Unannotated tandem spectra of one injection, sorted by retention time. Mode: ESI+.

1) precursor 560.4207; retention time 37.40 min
179.187  3, 207.208  3, 220.134  3,
308.311  6, 337.416  3, 362.401  3,
387.432  4, 419.363  5, 420.284  10,
442.476  3, 443.495  3, 459.320  3,
473.309  100, 474.283  6, 476.163  25,
484.397  3, 497.408  4, 498.390  4,
500.552  9, 501.938  8, 502.580  18,
503.479  3, 504.466  15, 509.498  3,
514.679  5, 515.374  37, 516.524  11,
517.421  5, 524.486  4, 525.504  11,
528.592  3, 530.573  3, 541.511  22,
542.501  85, 543.447  34, 552.172  10

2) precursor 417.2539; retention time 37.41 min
249.067  15, 305.129  64, 361.192  100,
417.254  7

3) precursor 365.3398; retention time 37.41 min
95.085  57, 97.101  28, 109.064  15,
109.101  81, 111.117  25, 113.059  100,
121.101  13, 123.080  30, 123.117  73,
127.075  28, 135.116  11, 137.096  36,
137.132  69, 141.091  27, 149.132  12,
151.111  28, 151.148  55, 155.106  42,
163.148  10, 165.127  22, 165.163  28,
169.122  17, 179.143  29, 179.179  19,
183.138  18, 193.159  16, 193.195  17,
197.153  18, 207.174  14, 211.168  11,
221.189  16, 225.185  10, 263.237  11,
319.335  14, 347.330  33, 365.339  60

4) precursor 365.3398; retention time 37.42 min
71.101  1, 83.115  1, 95.130  4,
109.126  5, 111.100  4, 113.131  3,
123.121  8, 127.053  3, 137.130  10,
139.161  2, 141.118  5, 153.202  1,
165.212  8, 169.220  12, 177.203  2,
183.145  10, 197.148  14, 207.183  8,
211.160  17, 221.269  8, 225.199  19,
235.222  6, 239.200  21, 245.192  1,
249.269  7, 253.206  19, 263.215  5,
267.246  21, 277.256  2, 281.340  26,
291.246  13, 295.231  17, 309.292  13,
319.351  32, 329.335  9, 347.361  100

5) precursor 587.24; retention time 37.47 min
151.057  2, 212.191  7, 213.266  4,
221.256  2, 313.317  2, 340.017  6,
341.064  4, 341.981  15, 367.337  2,
377.350  1, 421.407  2, 433.433  2,
442.354  2, 457.468  3, 465.478  2,
471.438  1, 483.682  2, 485.324  2,
499.395  2, 513.589  2, 514.501  7,
526.388  2, 527.484  4, 529.609  12,
530.459  3, 531.353  9, 544.470  3,
551.586  2, 552.699  2, 557.623  1,
559.494  2, 568.527  16, 569.686  78,
570.393  100, 576.202  2, 578.993  4

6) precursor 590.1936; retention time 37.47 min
95.085  25, 101.040  16, 104.107  36,
109.100  22, 121.100  20, 133.085  22,
314.986  18, 318.014  19, 393.924  17,
459.773  16, 490.417  19, 531.476  26,
574.479  19, 590.197  100

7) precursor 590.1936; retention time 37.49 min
337.312  5, 339.381  5, 363.411  6,
364.086  4, 417.465  7, 419.389  5,
460.523  4, 474.766  6, 476.468  4,
477.445  5, 478.464  6, 490.418  10,
502.260  4, 505.490  9, 512.589  4,
514.614  4, 516.469  6, 518.526  4,
527.350  4, 529.470  8, 530.534  20,
531.452  12, 532.568  13, 533.649  6,
534.442  10, 543.792  6, 544.778  11,
545.461  27, 553.474  4, 554.544  6,
555.508  10, 558.418  7, 571.510  26,
572.527  74, 573.399  100, 581.535  7

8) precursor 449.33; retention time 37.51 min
109.091  6, 123.139  6, 125.144  2,
137.111  2, 139.145  5, 141.121  2,
151.146  5, 179.132  6, 181.215  3,
195.209  3, 223.112  2, 239.226  3,
277.223  3, 281.301  2, 290.185  3,
291.194  6, 294.864  3, 305.366  3,
307.199  3, 308.352  6, 309.290  3,
337.317  3, 348.243  2, 362.331  3,
365.305  4, 375.319  3, 389.416  7,
391.268  7, 392.372  3, 393.401  9,
413.490  9, 419.429  24, 421.317  3,
429.264  2, 431.393  100, 432.289  8

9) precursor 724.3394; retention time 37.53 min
283.255  11, 361.277  24, 364.221  43,
366.391  7, 423.703  9, 457.508  7,
460.539  7, 477.409  9, 567.720  7,
573.393  7, 579.709  8, 583.348  11,
610.649  7, 619.358  9, 623.699  8,
625.643  13, 626.586  7, 637.554  11,
647.680  11, 648.622  9, 661.636  16,
663.615  21, 664.599  10, 665.400  7,
666.565  18, 668.504  16, 679.581  9,
684.013  7, 687.911  7, 688.629  13,
689.605  34, 705.717  33, 706.608  70,
707.580  100, 713.603  8, 716.045  14

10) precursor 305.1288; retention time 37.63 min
165.181  1, 249.079  100, 250.192  3,
287.293  4

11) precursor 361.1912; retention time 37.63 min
175.111  2, 249.067  33, 250.070  20,
305.129  98, 306.133  92, 361.192  100

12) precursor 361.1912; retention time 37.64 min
135.155  1, 175.156  3, 176.203  2,
249.264  1, 250.163  3, 305.145  48,
306.135  100, 307.151  2, 343.388  2,
344.373  4, 345.295  3

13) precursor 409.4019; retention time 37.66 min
97.109  3, 109.107  12, 111.122  7,
123.106  12, 137.107  8, 139.130  2,
151.150  16, 165.204  10, 167.047  2,
177.211  2, 179.170  5, 191.181  5,
193.205  9, 209.208  2, 225.172  4,
235.259  2, 239.243  3, 249.297  4,
253.241  2, 265.302  3, 267.256  6,
275.253  3, 281.351  2, 293.302  3,
307.225  2, 335.390  2, 349.325  3,
351.409  4, 352.400  3, 353.404  5,
365.440  3, 367.433  3, 373.418  19,
381.261  2, 391.412  100, 392.430  6

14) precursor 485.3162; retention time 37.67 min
373.192  14, 429.254  100, 485.316  15

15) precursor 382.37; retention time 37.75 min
82.930  1, 129.159  2, 256.300  1,
284.338  23, 298.324  5, 308.322  9,
321.392  2, 322.352  3, 323.387  30,
327.248  2, 336.380  2, 338.282  2,
340.411  2, 354.430  100, 364.398  62

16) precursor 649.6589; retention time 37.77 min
312.367  100, 338.352  26, 589.524  2,
591.554  2, 593.492  2, 631.574  5,
632.556  2

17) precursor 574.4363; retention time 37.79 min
199.234  6, 227.251  46, 228.257  18,
235.211  5, 249.221  6, 255.215  52,
256.186  21, 283.172  6, 295.280  5,
363.361  5, 377.336  6, 427.289  8,
450.872  4, 461.229  5, 462.305  4,
473.305  16, 490.415  5, 496.567  4,
499.547  5, 500.495  4, 514.410  7,
515.502  18, 516.406  65, 517.531  15,
518.763  36, 529.536  18, 530.572  7,
537.980  5, 539.001  14, 540.513  5,
542.543  8, 555.531  25, 556.504  100,
557.492  33, 565.336  22, 565.972  7

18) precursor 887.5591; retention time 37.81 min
228.177  1, 281.328  2, 283.168  6,
284.129  2, 287.320  1, 309.228  3,
341.384  4, 343.313  2, 415.347  1,
485.391  2, 505.459  2, 509.326  1,
583.474  2, 603.458  1, 605.650  2,
627.548  100, 628.585  4, 677.580  1,
701.522  1, 702.753  2, 708.630  1,
718.790  1, 757.565  2, 765.687  1,
769.258  1, 770.907  1, 799.931  2,
800.890  3, 827.553  3, 828.664  1,
829.590  2, 842.926  1, 843.919  1,
850.193  1, 869.618  10, 870.628  1

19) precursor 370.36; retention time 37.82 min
97.101  2, 100.075  1, 102.090  1,
106.086  2, 111.117  2, 114.091  2,
128.107  2, 142.123  2, 156.138  1,
170.152  1, 224.961  1, 265.824  1,
270.315  1, 282.315  2, 284.331  4,
296.294  2, 296.331  2, 310.310  4,
310.347  8, 314.186  12, 314.339  2,
324.325  29, 325.329  20, 326.341  2,
328.356  3, 340.356  9, 342.302  3,
342.369  1, 352.356  100, 370.362  53

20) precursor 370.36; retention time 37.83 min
167.171  1, 296.337  4, 300.260  1,
310.290  4, 314.270  10, 315.228  2,
324.347  3, 326.345  2, 328.406  3,
335.347  5, 340.329  3, 343.351  1,
352.373  100, 353.306  9, 355.152  2

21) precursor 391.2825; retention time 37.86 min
95.067  1, 113.087  35, 123.133  2,
124.970  1, 148.994  100, 151.192  1,
165.183  1, 166.985  20, 177.120  2,
181.090  1, 191.213  1, 205.144  2,
223.113  1, 233.115  1, 247.152  1,
251.198  2, 260.201  3, 261.106  17,
265.288  1, 277.226  1, 279.114  92,
289.217  3, 307.343  2, 315.297  1,
317.353  2, 321.313  1, 335.401  3,
355.395  2, 373.319  22

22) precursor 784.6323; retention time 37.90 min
120.966  3, 183.120  2, 184.073  98,
207.998  18, 305.126  4, 309.284  4,
361.191  100, 382.016  3, 389.773  3,
391.673  2, 417.254  82, 473.317  24,
529.265  2, 552.334  3, 577.516  5

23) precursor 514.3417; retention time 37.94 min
402.242  17, 441.316  1, 458.317  100,
459.301  5, 496.456  2, 497.416  1

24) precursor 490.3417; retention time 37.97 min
94.048  4, 98.059  5, 123.117  5,
132.147  4, 134.834  4, 154.154  4,
173.131  4, 238.792  4, 321.124  12,
322.126  13, 336.364  7, 343.783  4,
352.946  5, 377.188  32, 378.190  100,
434.253  30

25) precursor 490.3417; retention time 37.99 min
123.154  2, 138.177  2, 141.111  1,
193.022  1, 207.230  2, 220.046  2,
222.167  2, 234.280  1, 272.252  2,
308.219  2, 321.267  1, 347.313  2,
360.379  2, 364.342  2, 377.329  2,
378.294  7, 392.449  1, 394.470  1,
420.391  1, 427.480  5, 431.503  1,
432.381  5, 433.298  18, 434.246  100,
435.111  3, 444.729  2, 445.444  2,
446.527  3, 449.352  1, 454.924  3,
455.544  2, 462.515  2, 471.501  4,
472.451  42, 473.480  29, 474.371  1

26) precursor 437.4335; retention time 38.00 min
95.085  44, 97.101  68, 107.085  4,
109.101  100, 111.116  72, 121.101  6,
123.116  71, 125.096  4, 125.132  29,
127.111  18, 135.117  7, 137.132  51,
138.091  3, 139.148  8, 141.127  3,
149.132  16, 151.148  63, 153.163  3,
163.148  7, 165.163  21, 167.143  3,
177.163  7, 179.179  10, 191.179  22,
193.194  12, 205.195  3, 207.210  5,
221.225  3, 233.226  5, 235.241  5,
277.287  3, 296.294  4, 297.297  10,
381.290  5, 391.395  3, 419.391  5

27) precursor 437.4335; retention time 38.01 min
83.069  7, 95.106  25, 97.121  27,
109.129  57, 111.120  31, 123.090  52,
125.129  45, 137.119  43, 139.133  23,
149.152  9, 151.165  85, 153.128  19,
165.191  43, 179.201  27, 191.181  30,
193.194  56, 207.241  16, 225.283  6,
233.250  23, 235.280  14, 275.329  15,
291.358  6, 293.286  7, 295.349  6,
297.322  13, 309.319  6, 317.355  8,
359.423  7, 375.393  10, 381.360  13,
391.480  13, 392.406  15, 393.442  15,
401.445  52, 419.420  100, 420.370  13

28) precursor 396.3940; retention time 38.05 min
97.136  3, 109.112  3, 111.122  5,
123.164  4, 124.156  5, 137.174  3,
179.230  4, 191.225  3, 192.247  3,
193.117  3, 234.277  4, 239.285  3,
253.248  3, 267.277  3, 268.318  6,
270.234  4, 281.186  3, 282.322  4,
298.354  4, 309.240  3, 323.391  42,
326.962  3, 337.397  7, 338.372  7,
339.379  3, 340.377  5, 341.368  4,
350.326  6, 351.351  6, 354.385  30,
355.347  3, 364.688  4, 365.831  4,
368.449  14, 378.407  100, 379.403  14

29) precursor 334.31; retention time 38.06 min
137.095  1, 139.039  1, 260.725  1,
316.298  1, 334.308  100

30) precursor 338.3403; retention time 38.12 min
81.117  1, 95.090  2, 109.090  1,
111.110  3, 123.155  2, 125.125  2,
128.081  2, 135.108  2, 137.180  1,
142.142  2, 149.154  2, 153.157  1,
156.186  2, 163.163  2, 167.165  1,
170.159  3, 177.208  2, 184.206  2,
191.210  2, 195.171  1, 198.219  4,
205.210  1, 207.253  1, 212.156  4,
219.266  2, 221.235  1, 223.219  2,
226.266  4, 233.277  1, 240.276  5,
254.270  5, 268.284  4, 282.325  5,
303.346  49, 321.307  100, 322.004  2

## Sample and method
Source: Homo sapiens
Acquired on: LTQ Orbitrap Velos
This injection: time: 48 h; extract: MPLEx chloroform phase (lipids); material: primary human microvascular endothelial cells; treatment: mock infection; method: lipidomics, positive mode, HSS T3 column, LTQ Orbitrap Velos
Title: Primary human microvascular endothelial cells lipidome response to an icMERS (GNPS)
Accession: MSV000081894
